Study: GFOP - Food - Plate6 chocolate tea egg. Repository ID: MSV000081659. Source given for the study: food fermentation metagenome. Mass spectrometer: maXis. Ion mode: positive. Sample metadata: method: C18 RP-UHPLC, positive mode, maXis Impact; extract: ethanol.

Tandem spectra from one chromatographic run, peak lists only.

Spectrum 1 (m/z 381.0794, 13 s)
large (>20%): [381.0801]

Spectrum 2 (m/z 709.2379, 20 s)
large (>20%): [365.1052 367.1209]
small (<20%): [364.1129 366.1093 368.1246]

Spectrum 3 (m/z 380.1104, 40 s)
large (>20%): [181.0720 203.0535 255.0401 273.0500]
small (<20%): [137.0824 138.0654 163.0591 182.0737 221.0638 237.0294 256.0451 274.0522 291.0598]

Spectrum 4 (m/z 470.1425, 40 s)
large (>20%): [181.0712 273.0506 417.0940]
small (<20%): [138.0656 182.0756 237.0285 255.0405 274.0520 399.0811 418.0984 435.1032]

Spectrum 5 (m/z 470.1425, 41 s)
large (>20%): [181.0713 273.0503 417.0955]
small (<20%): [138.0651 182.0733 237.0301 255.0415 274.0533 399.0851 403.1057 418.0952 435.1006]

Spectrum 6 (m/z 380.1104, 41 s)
large (>20%): [181.0717 203.0533 273.0498]
small (<20%): [110.0708 138.0652 182.0761 219.0177 221.0642 237.0294 255.0394 274.0521 374.0893]

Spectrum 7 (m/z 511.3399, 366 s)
large (>20%): [511.3416]
small (<20%): [467.3489 468.3562]

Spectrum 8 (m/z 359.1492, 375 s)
large (>20%): [177.0527 193.0857 208.1085]
small (<20%): [133.0628 135.0414 149.0582 151.0714 161.0603 165.0910 176.0793 177.0872 178.0586 179.0656 181.0851 192.0775 194.0910 209.1123 359.1486]

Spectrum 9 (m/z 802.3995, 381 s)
large (>20%): [220.0356 337.2735 338.2757]
small (<20%): [152.0711 250.0396 268.0605 339.2793 430.1113 556.3047 557.3065 802.3957]

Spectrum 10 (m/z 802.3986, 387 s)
large (>20%): [152.0698 337.2736 538.2916 556.3033 557.3083]
small (<20%): [122.0597 140.0697 188.0917 220.0369 294.0735 338.2765 339.2818 478.2923 558.3043 586.3160 587.3192 604.3199 802.3967]

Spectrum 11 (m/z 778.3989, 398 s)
large (>20%): [313.2738 514.2932 532.3061 533.3081]
small (<20%): [122.0582 140.0721 152.0685 170.0821 184.0715 188.0943 220.0372 314.2761 515.2834 562.3152 580.3206 742.3793 743.3756 778.3986]

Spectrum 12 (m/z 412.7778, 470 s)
large (>20%): [337.2054 338.2101]
small (<20%): [86.0955 95.0881 124.9988 163.0145 172.9516 216.9790 228.9733 319.1939 339.2167 341.2397 355.2166 356.2190 359.2477]

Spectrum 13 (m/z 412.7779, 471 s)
large (>20%): [319.1913 337.2050 338.2108 355.2187]
small (<20%): [86.0937 124.9922 154.9389 163.0188 167.0464 172.9489 190.9617 339.2168 341.2386 359.2453 373.2246]

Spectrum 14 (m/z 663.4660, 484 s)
large (>20%): [663.4652]
small (<20%): [184.0754 523.4737 524.4702 622.0300 623.0378]

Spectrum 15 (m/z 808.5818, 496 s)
large (>20%): [146.9812 184.0730 603.5336 625.5172 626.5205 749.5106 750.5146 808.5815]
small (<20%): [86.0963 164.9937 465.2350 502.3310 506.3585 604.5397 627.5267 751.5203 806.0717 806.5728]

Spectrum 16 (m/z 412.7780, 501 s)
large (>20%): [319.1911 337.2059 338.2061]
small (<20%): [124.9977 163.0144 184.0739 190.9644 198.9666 216.9819 320.2007 331.2109 339.2112 341.2399 355.2118 359.2468]

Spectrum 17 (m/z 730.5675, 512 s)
large (>20%): [184.0724 589.5579]
small (<20%): [185.0742 306.2854 590.5550 591.5623]

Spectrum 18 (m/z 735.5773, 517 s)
large (>20%): [184.0725 379.2814 380.2852]
small (<20%): [185.0757 381.2865]

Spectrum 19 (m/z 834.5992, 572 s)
large (>20%): [146.9809 184.0731 651.5332 775.5261 834.5984]
small (<20%): [185.0761 629.5527 652.5354 776.5303 777.5302]

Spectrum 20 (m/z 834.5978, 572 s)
large (>20%): [184.0730 834.5988]
small (<20%): [146.9812 185.0766 629.5501 651.5337 652.5339 775.5248 776.5276]

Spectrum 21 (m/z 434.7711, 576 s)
large (>20%): [124.9998 157.0183 163.0114 176.9838 184.0741 191.0010]

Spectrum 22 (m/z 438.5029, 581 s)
large (>20%): [438.5038]
small (<20%): [174.9935 184.0734 184.1726]

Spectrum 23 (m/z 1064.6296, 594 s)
large (>20%): [599.5035 600.5085]
small (<20%): [152.0707 220.0363 250.0461 430.1095 448.1208 466.1309 601.5095 818.5331 819.5374 848.5433 1028.6057 1064.6265]

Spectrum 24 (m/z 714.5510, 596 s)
large (>20%): [184.0728 262.2528 263.2560 516.4780]
small (<20%): [233.2257 245.2242 250.2531 272.2590 280.2639 504.4770 517.4810 518.4924 534.4886 535.4943 575.5014 696.5388 697.5432]

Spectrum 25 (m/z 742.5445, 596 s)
large (>20%): [184.0731 605.5516]
small (<20%): [185.0755 308.2958 537.5237 601.5183 602.5187 603.5307 606.5527 683.4995 684.4999]

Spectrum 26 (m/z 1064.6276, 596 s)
large (>20%): [599.5034 600.5062]
small (<20%): [152.0699 220.0360 250.0470 268.0580 466.1313 601.5124 818.5337 819.5370 848.5432 1028.5997 1064.6282]

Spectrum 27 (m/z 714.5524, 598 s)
large (>20%): [184.0730 262.2529]
small (<20%): [245.2270 250.2516 263.2554 272.2596 280.2635 504.4767 516.4773 517.4829 518.4938 534.4872 535.4913 575.5018 577.5507 696.5433 697.5386]

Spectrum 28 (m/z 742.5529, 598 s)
large (>20%): [184.0728 605.5504]
small (<20%): [185.0757 601.5191 602.5214 606.5521 683.4977]

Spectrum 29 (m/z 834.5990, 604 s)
large (>20%): [184.0729]
small (<20%): [146.9813 185.0760 651.5326 652.5331 775.5270 776.5279 834.5995]

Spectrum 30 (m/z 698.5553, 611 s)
large (>20%): [184.0734 262.2528 263.2533 337.2744]
small (<20%): [245.2243 250.2499 264.2385 264.2651 280.2617 338.2804 339.2899 364.2652 500.4761 518.4919 519.4958 559.5085 680.5552]

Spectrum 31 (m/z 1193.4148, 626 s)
large (>20%): [184.0728 788.6163 789.6187 810.5986 811.6032]
small (<20%): [146.9810 185.0761 627.5330 628.5377 751.5252 752.5298 784.5801 790.6228 812.5994]

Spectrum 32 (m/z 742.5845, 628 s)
large (>20%): [184.0731 262.2523]
small (<20%): [185.0744 250.2520 263.2547 280.2632 532.5072 544.5068 545.5148 562.5187 563.5213 601.5174 605.5489 606.5497 724.5741]

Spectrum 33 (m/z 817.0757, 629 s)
large (>20%): [184.0728]
small (<20%): [185.0753 504.3450 505.3506 506.3606 605.5518 813.6140 814.6251]

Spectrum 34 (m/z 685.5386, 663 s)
large (>20%): [685.5394]
small (<20%): [383.3138 405.2987 407.3176 429.2996 575.4941 576.5160 597.4844 598.4803 683.4357]

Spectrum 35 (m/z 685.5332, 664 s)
large (>20%): [685.5410]
small (<20%): [383.3214 384.3246 386.3592 387.3445 407.3151 429.2963 575.5053 683.4324]

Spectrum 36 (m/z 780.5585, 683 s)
large (>20%): [146.9808 184.0733 780.5538]
small (<20%): [86.0968 185.0768 575.4995 579.5352 597.4786 598.4924 601.5186 602.5219 721.4734 722.4757 725.5073]

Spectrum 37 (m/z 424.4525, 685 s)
large (>20%): [424.4515]
small (<20%): [163.0136 200.1970 256.2646]

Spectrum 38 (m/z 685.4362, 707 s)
large (>20%): [685.4366]

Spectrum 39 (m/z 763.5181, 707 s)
large (>20%): [101.0704 184.0727]
small (<20%): [185.0763 603.5380 761.6237]

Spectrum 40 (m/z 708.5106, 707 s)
large (>20%): [495.2652 551.3292 552.3334 607.3925 608.3950 663.4547 664.4570]
small (<20%): [184.0715 439.2016 496.2679 553.3400 608.3141 609.4039 665.4597 706.1322]

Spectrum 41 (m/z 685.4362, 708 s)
large (>20%): [685.4363]

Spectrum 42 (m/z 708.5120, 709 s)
large (>20%): [495.2639 496.2699 551.3276 552.3304 607.3913 608.3971 663.4513 664.4570]
small (<20%): [184.0711 439.2057 551.2566 553.3397 609.3995 665.4672 708.5055]

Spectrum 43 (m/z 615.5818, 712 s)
large (>20%): [615.5798]

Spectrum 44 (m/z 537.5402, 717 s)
large (>20%): [282.2794 299.3046]
small (<20%): [281.2952 283.2831 284.2871 300.3115 537.5398]

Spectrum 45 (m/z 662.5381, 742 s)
large (>20%): [383.3172 405.2980 662.5402]
small (<20%): [211.2093 411.3455 523.4744 524.4757]

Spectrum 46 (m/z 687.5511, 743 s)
large (>20%): [687.5518]
small (<20%): [383.3240 405.3076 411.3458 437.3640 549.4904 550.4896 571.4626 685.4283]

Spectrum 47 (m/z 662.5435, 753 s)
large (>20%): [383.3125 405.2974 551.5020 662.5455]
small (<20%): [239.2393 384.3239 552.5112 573.4857 574.4872 591.4944]

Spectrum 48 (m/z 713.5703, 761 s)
large (>20%): [643.5302 713.5695]
small (<20%): [409.3363 431.3189 603.5356 644.5253 645.5403 711.4280]

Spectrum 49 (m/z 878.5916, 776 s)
large (>20%): [627.5319 751.5248 752.5295 810.5988 811.6005]
small (<20%): [146.9801 605.5400 628.5355 753.5478 812.6027]

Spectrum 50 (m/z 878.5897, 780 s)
large (>20%): [146.9802 751.5253 810.5988 811.6017]
small (<20%): [605.5551 627.5376 628.5338 752.5263 753.5328 812.6112]

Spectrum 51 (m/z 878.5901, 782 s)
large (>20%): [146.9810 751.5264 810.6011 811.6038]
small (<20%): [605.5471 606.5751 627.5306 628.5355 752.5362 753.5384 812.6082]

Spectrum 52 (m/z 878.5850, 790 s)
large (>20%): [146.9817 627.5328 751.5266 810.6002 811.6013]
small (<20%): [184.0720 275.9724 293.9827 504.3451 505.3568 506.3572 575.5034 605.5521 606.5539 628.5352 752.5272 753.5324 812.5968]

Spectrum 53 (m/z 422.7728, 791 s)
large (>20%): [86.0954 124.9983 130.9998 142.9999 154.9995 157.0144 163.0151 174.9881 181.0230 184.0732 185.0105 187.0061 189.0028 203.0185 354.1966 355.1917]
small (<20%): [181.0515 199.0258]

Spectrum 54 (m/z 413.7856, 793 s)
large (>20%): [339.2200 357.2308 359.2467]
small (<20%): [86.0959 124.9989 163.0141 181.0274 184.0723 216.9770 321.2109 322.2116 340.2243 341.2369 342.2377 358.2359 360.2480]

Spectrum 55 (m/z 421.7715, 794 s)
large (>20%): [124.9990 163.0146 335.1682 337.1821 353.1787 355.1926 356.1942]
small (<20%): [86.0962 181.0242 184.0711 189.0044 214.9422 256.0044 312.0288 330.0390 333.1521 336.1707 351.1649]

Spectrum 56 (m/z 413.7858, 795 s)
large (>20%): [163.0154 321.2115 339.2210 340.2248 341.2356 357.2317 359.2452]
small (<20%): [86.0960 124.9993 184.0728 198.9675 216.9767 322.2133 323.2217 337.1999 342.2382 358.2278 360.2493]
